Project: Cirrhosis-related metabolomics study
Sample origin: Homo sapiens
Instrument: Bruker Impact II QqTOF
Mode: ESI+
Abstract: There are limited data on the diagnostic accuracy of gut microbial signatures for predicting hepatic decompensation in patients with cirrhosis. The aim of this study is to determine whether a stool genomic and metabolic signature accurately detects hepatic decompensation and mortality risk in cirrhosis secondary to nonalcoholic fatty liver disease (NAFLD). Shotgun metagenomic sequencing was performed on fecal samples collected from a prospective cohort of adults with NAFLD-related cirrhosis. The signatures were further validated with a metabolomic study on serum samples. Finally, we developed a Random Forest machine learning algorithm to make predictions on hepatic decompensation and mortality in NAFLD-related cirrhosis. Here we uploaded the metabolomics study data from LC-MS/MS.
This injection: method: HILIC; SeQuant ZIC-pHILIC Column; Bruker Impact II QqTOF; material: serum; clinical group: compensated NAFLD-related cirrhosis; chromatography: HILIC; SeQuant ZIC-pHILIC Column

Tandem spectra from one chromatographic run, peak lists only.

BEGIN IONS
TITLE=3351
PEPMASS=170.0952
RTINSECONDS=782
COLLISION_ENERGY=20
68.0495 4
81.0448 5
83.0601 10
95.0604 22
96.0682 100
97.0755 17
109.0765 23
124.0860 6
125.0709 5
126.1022 13
END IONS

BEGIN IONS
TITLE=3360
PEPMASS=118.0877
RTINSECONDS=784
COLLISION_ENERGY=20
118.0857 100
END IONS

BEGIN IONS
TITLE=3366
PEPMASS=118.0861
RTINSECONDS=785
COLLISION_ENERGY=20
118.0863 100
END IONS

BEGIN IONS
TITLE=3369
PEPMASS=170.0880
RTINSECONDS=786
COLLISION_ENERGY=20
68.0497 5
83.0609 11
95.0603 35
96.0681 100
97.0756 17
109.0761 30
124.0861 7
125.0701 5
126.1022 15
170.0917 49
END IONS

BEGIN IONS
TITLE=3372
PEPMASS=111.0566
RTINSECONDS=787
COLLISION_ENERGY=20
82.0524 100
83.0604 98
111.0551 54
END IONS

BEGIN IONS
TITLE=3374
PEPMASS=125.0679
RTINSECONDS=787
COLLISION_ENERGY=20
81.0446 100
END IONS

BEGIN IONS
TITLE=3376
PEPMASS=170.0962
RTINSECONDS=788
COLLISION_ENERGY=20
68.0496 5
81.0453 5
83.0604 6
95.0602 29
96.0683 100
97.0753 20
109.0760 33
124.0869 10
125.0708 5
126.1023 17
END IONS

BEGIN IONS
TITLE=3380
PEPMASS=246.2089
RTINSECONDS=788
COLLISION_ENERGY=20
88.0757 34
228.1945 21
246.2061 100
END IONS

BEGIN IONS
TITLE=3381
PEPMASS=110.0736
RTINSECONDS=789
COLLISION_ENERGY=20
82.0521 100
83.0603 68
110.0716 60
END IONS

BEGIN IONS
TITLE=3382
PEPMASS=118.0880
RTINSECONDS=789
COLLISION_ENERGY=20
118.0859 100
END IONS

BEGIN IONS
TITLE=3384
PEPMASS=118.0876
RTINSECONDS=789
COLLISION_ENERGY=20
118.0861 100
END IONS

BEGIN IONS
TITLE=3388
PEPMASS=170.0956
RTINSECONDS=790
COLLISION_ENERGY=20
68.0492 5
83.0608 7
95.0605 26
96.0685 100
97.0749 21
109.0760 28
124.0864 10
126.1018 14
170.0919 41
END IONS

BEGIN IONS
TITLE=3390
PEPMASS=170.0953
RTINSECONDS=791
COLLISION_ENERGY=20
68.0496 7
83.0610 10
95.0608 33
96.0683 100
97.0751 24
109.0764 37
124.0878 12
125.0720 6
126.1023 19
170.0919 47
END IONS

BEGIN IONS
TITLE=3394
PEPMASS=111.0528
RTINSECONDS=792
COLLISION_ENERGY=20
82.0523 100
83.0609 76
111.0556 92
END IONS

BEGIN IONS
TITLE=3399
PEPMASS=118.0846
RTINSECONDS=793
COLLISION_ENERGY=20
118.0854 100
END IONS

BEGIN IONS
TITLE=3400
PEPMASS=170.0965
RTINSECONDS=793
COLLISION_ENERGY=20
68.0490 6
83.0605 10
95.0603 27
96.0683 100
97.0748 15
109.0758 30
124.0877 6
125.0698 6
126.1028 16
END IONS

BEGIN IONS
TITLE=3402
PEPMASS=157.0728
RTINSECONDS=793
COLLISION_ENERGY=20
81.0444 4
82.0527 10
83.0602 17
93.0447 12
95.0603 9
110.0712 100
111.0741 7
END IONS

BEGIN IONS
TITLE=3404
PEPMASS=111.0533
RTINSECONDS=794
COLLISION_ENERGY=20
82.0527 70
83.0608 100
111.0559 85
END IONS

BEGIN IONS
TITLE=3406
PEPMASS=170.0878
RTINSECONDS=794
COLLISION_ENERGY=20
68.0493 8
81.0451 7
83.0606 10
95.0609 26
96.0680 100
97.0757 17
109.0760 33
124.0865 11
125.0699 8
126.1019 26
170.0918 50
END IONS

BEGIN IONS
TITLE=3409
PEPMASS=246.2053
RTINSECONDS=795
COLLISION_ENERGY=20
88.0764 22
246.2058 100
END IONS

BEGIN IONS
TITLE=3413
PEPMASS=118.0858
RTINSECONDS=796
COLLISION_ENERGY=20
118.0858 100
END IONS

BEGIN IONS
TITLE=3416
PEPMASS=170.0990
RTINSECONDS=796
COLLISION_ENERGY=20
68.0492 10
83.0599 14
95.0601 37
96.0685 100
97.0750 17
109.0762 35
124.0858 10
125.0702 9
126.1021 25
END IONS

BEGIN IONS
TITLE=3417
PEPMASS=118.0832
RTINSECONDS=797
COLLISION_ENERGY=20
118.0859 100
END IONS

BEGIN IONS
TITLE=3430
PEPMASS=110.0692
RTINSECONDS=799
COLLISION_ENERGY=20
82.0524 65
83.0605 100
110.0706 54
END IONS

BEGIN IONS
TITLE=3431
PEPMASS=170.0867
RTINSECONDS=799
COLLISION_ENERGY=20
68.0497 10
83.0601 9
95.0604 34
96.0681 100
97.0749 21
109.0757 34
124.0872 11
125.0704 7
126.1017 24
END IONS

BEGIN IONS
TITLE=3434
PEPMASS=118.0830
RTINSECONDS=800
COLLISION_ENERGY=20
118.0859 100
END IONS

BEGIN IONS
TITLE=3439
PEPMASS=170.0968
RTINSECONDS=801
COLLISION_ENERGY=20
68.0492 10
83.0609 7
95.0601 33
96.0681 100
97.0758 18
109.0760 31
124.0863 10
125.0716 8
126.1028 12
END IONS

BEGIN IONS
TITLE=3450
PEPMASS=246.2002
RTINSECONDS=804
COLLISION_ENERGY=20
88.0755 100
106.0868 56
END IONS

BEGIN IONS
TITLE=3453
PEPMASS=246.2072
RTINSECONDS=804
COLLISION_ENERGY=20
88.0757 26
246.2050 100
END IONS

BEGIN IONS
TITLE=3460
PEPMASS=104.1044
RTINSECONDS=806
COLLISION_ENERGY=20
104.1072 100
END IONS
